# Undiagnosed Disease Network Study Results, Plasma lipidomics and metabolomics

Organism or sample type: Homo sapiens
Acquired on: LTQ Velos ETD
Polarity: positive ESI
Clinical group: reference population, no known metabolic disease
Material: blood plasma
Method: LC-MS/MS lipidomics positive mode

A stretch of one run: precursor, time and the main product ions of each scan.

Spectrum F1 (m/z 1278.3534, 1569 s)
50-100%	355.089 429.107 503.143
15-50%	281.035 341.039 356.079 357.038 430.095 431.172 504.138 505.122 1261.137
4-15%	266.928 282.044 283.026 295.123 298.954 325.051 326.038 326.952 342.099 343.091 358.979 369.172 415.288 577.061 578.229 579.174 1242.236 1243.260 1245.310 1259.930
0-4%	264.995 268.045 417.035 1244.553

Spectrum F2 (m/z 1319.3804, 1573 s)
50-100%	1259.309 1301.374
15-50%	371.260 707.680 747.683 941.809 995.051 999.049 1013.224 1029.046 1032.521 1035.534 1047.143 1064.353 1089.108 1131.559 1138.909 1155.457 1161.557 1187.593 1202.891 1218.508 1226.055 1232.195 1234.966 1243.232 1261.370 1264.711 1273.553 1275.052 1277.563 1281.819 1282.960 1284.247 1291.006 1302.305

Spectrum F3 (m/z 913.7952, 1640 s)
50-100%	896.039 896.910
15-50%	565.609 566.645 590.778 591.846 877.971 895.315
4-15%	327.320 453.687 495.668 577.599 579.663 580.590 593.785 594.635 597.771 598.700 599.869 603.497 604.765 615.608 622.461 628.512 629.572 630.797 636.700 639.693 657.611 667.600 697.891 712.767 723.589 726.818 800.651 853.773

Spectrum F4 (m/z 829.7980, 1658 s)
50-100%	570.548
15-50%	523.472
4-15%	102.874 128.997 207.855 225.221 272.297 282.778 299.259 321.247 337.953 391.759 817.502

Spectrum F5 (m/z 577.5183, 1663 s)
50-100%	577.526
4-15%	239.293 265.286
0-4%	121.144 123.149 135.155 137.161 149.167 151.190 163.213 219.276 221.233 237.249 247.254 248.250 263.248 264.215 266.278 311.323 312.299 313.296 314.242 319.292 320.300 321.311 322.355 339.305 340.300 502.515 503.527 520.358

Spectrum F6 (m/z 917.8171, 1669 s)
50-100%	917.830
4-15%	635.613 899.856
0-4%	271.312 310.710 356.993 441.292 500.176 535.267 587.543 599.505 605.503 611.598 613.710 616.716 621.537 625.590 627.391 631.817 634.596 644.747 647.574 648.690 659.708 661.458 662.555 787.397 830.794 857.481 873.735 881.141 882.700 885.627 887.695 899.011 900.630

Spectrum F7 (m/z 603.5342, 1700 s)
50-100%	603.542
4-15%	265.247 339.290
0-4%	135.101 137.182 149.103 151.148 163.159 245.302 247.246 263.234 267.266 319.264 321.260 341.296 511.476 529.516 547.503

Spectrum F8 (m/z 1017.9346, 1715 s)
50-100%	369.374 649.639
15-50%	647.638
4-15%	493.499 565.522 729.754
0-4%	243.238 287.286 661.603 737.763

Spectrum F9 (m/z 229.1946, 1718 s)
50-100%	133.058 135.094 147.083 159.171 173.160 201.165
15-50%	119.077 121.129 145.134 149.133 187.209
4-15%	81.087 93.003 95.133 131.124 169.103
0-4%	171.041

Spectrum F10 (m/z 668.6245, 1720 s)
50-100%	370.325 371.320
15-50%	283.246 311.289 369.277 650.622 651.658
0-4%	284.024 487.475 608.503 610.341 632.827 660.488

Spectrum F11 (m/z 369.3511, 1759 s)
50-100%	135.114 161.164 189.181 203.177 233.214 243.199 257.236 259.262 287.282
15-50%	147.112 149.139 163.209 175.145 179.176 205.165 215.182 217.162 219.224 229.211 245.257 247.230 273.247 285.236 313.313
4-15%	95.112 109.088 111.136 123.138 165.189 177.167 193.217 201.192 231.250 261.313 271.253 299.251

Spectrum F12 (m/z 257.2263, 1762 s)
50-100%	135.101 147.088 161.116 175.126 201.167
15-50%	121.075 149.100 187.150 215.229
4-15%	107.139 109.150 123.116 133.057 163.128 173.183 229.244 239.072
0-4%	111.140

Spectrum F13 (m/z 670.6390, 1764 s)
50-100%	652.596 653.469
15-50%	283.297 303.243 311.341 312.350 370.402 635.489
4-15%	211.019 284.226 285.339 313.293 367.392 369.354 371.437 397.224 411.266 414.296 425.289 453.398 523.478 532.423 539.303 541.422 555.370 556.478 583.464 610.443 611.365 612.344 613.339 625.511 626.379 634.498 654.271
0-4%	624.319

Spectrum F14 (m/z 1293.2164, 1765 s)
50-100%	1081.943 1232.757 1257.523 1274.769 1275.560
15-50%	370.135 596.417 616.320 863.647 865.884 874.977 932.062 970.865 1005.596 1035.685 1040.339 1041.940 1059.785 1083.940 1134.351 1145.030 1163.462 1164.625 1176.930 1189.867 1208.303 1219.508 1228.391 1233.523 1238.071 1239.114 1245.051 1250.306 1276.635 1283.763 1285.238

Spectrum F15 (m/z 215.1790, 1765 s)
50-100%	119.047 133.055 159.134 187.135
15-50%	121.081 135.149 145.122
4-15%	95.067 147.188 155.104 157.134 169.149 197.157 213.169
0-4%	141.183 149.165 174.064

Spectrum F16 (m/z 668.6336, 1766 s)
50-100%	311.300 668.641
15-50%	283.269 369.346 650.660
4-15%	651.426
0-4%	212.161 282.349 320.073 323.189 326.316 350.178 358.399 362.257 368.324 422.249 431.262 437.377 439.169 441.274 525.373 530.527 537.393 554.459 565.303 581.359 583.973 608.482 609.397 623.492 624.613 632.849 633.523 652.296 659.839

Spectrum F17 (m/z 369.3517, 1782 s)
50-100%	135.106 161.151 189.202 203.184 233.244 243.237 257.222 259.249 287.272
15-50%	123.116 147.144 149.182 175.177 201.162 205.209 215.212 217.225 219.219 229.207 245.289 247.253 273.260 285.339 309.155 313.290 327.189 351.270
4-15%	81.103 111.130 237.113 271.290 281.151 295.178 299.261 311.116 352.209

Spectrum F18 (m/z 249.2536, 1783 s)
50-100%	132.121
15-50%	118.134
4-15%	231.178
0-4%	189.139 203.162

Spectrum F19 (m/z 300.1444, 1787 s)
50-100%	282.221 283.161
15-50%	199.050 200.108 240.076
4-15%	207.211 225.243 226.210 241.183 242.127 243.164 244.180 254.265 256.122 258.122 259.054 264.168 265.131 272.302
0-4%	211.225

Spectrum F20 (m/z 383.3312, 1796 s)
50-100%	383.327
4-15%	365.242
0-4%	123.076 137.072 157.119 163.103 177.139 193.169 195.227 197.113 209.127 225.150 237.137 239.165 247.186 251.208 253.144 257.213 281.182 295.234 301.176 309.166 323.214 325.187 327.092 337.302 339.197 347.154 355.260 366.213

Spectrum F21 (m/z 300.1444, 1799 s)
50-100%	282.150 283.186
15-50%	199.137 200.144
4-15%	123.139 207.221 211.131 215.082 226.130 239.169 240.223 241.303 242.246 244.178 254.223 255.068 256.186 257.199 258.262 264.212 265.229 271.316
0-4%	196.104 236.125 252.185 259.097

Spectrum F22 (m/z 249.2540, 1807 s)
50-100%	132.100
15-50%	118.115
4-15%	231.104
0-4%	189.016

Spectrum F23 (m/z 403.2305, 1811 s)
50-100%	283.285
15-50%	284.261 329.115 385.326
4-15%	343.202 384.407 386.226
0-4%	255.108 271.096 273.197 313.330 345.164 361.104 367.391

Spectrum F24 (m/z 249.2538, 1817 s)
50-100%	132.107
15-50%	118.116
4-15%	231.124
0-4%	189.065 207.186

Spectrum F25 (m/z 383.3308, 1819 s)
50-100%	365.271
15-50%	295.152 323.201 327.133
4-15%	123.047 137.140 157.136 163.147 175.175 183.116 193.143 195.111 197.120 209.091 211.137 223.144 225.238 239.130 247.268 253.128 265.052 267.101 269.165 271.280 281.164 301.232 309.275 325.194 337.265 339.272 341.338 347.257 355.397 366.398

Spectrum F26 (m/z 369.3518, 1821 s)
50-100%	369.355
15-50%	135.125 147.124 149.184 161.146 175.170 189.193 203.207 215.198 233.240 243.220 257.266 259.250 273.251 287.298
4-15%	121.108 123.108 163.180 165.209 177.204 179.193 193.199 201.183 205.215 217.182 219.203 229.222 245.267 247.262 261.288 271.297 285.317 299.305 313.330 327.240 351.184

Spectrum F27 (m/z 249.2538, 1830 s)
50-100%	132.154
15-50%	118.115
4-15%	231.142
0-4%	189.191 207.123

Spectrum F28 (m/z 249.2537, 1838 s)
50-100%	132.132
15-50%	118.130
4-15%	231.167
0-4%	189.069 207.044

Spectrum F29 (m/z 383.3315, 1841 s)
50-100%	383.327
4-15%	365.240
0-4%	81.054 123.122 137.050 157.197 163.172 179.164 208.991 211.195 237.204 239.245 247.221 251.119 253.119 265.162 267.153 269.218 271.299 281.182 283.101 295.162 301.181 309.162 323.198 325.188 327.105 337.313 339.281 341.337 347.198 355.320 366.245

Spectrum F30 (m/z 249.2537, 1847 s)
50-100%	132.138
15-50%	118.128
4-15%	231.129
0-4%	189.050

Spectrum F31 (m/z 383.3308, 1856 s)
50-100%	365.287
15-50%	253.150 295.154 323.193 327.204
4-15%	123.075 137.055 157.176 163.110 171.192 183.114 209.131 211.186 225.155 239.270 247.306 251.147 267.256 269.095 271.294 281.215 283.156 301.244 309.163 321.256 325.210 337.246 339.264 341.381 347.224 366.342

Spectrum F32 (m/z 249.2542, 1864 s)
50-100%	132.139
15-50%	118.113
4-15%	231.160
0-4%	189.175 203.215

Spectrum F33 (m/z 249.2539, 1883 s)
50-100%	132.131
15-50%	118.108
4-15%	231.137
0-4%	189.132

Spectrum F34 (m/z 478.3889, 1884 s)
50-100%	461.250 478.382
15-50%	418.182 419.262 460.345
4-15%	379.057 391.286 393.083 394.108 415.307 416.312 417.460 420.181 421.233 432.671 434.264 442.216 443.289 459.515 469.308 470.019
0-4%	123.119 253.181 291.217 305.262 307.207 333.319 337.241 347.233 349.136 375.409 390.166 403.482 405.241 435.302 437.274

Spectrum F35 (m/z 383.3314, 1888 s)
50-100%	383.334
4-15%	365.286
0-4%	123.113 137.141 157.158 163.207 183.180 193.124 195.163 209.120 211.198 225.215 237.060 239.240 247.254 251.199 253.201 267.118 271.276 281.095 295.149 301.254 309.109 311.322 321.286 323.213 324.192 325.263 327.063 337.269 339.098 341.138 347.216 366.307

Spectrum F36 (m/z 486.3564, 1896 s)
50-100%	120.145 181.085 188.231 265.140 299.835 315.181 343.127 351.189 484.262

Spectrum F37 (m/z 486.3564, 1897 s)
50-100%	399.280 468.256 469.269
15-50%	401.077 426.159 451.304
4-15%	355.233 370.409 397.375 398.255 412.227 425.206 427.217 428.277 440.358 441.257 442.230 456.104
0-4%	238.098 253.102 257.206 283.296 296.123 297.208 311.265 326.235 339.340 341.381 354.242 396.309 402.147 409.381 413.206 424.194 429.245 450.160

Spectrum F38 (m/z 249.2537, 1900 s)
50-100%	132.112
15-50%	118.118
4-15%	231.133
0-4%	189.108 207.035

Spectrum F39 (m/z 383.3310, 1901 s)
50-100%	365.283
15-50%	253.066 295.166 323.133 327.075
4-15%	81.108 123.121 135.090 137.098 157.169 163.172 179.211 197.129 209.157 211.160 223.192 225.216 237.095 239.244 247.297 251.107 265.155 267.220 269.247 271.324 281.183 283.199 285.271 301.201 309.169 311.200 321.295 325.149 337.256 347.213 366.157

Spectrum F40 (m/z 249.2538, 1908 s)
50-100%	132.128
15-50%	118.128
4-15%	231.134
0-4%	189.066 203.174
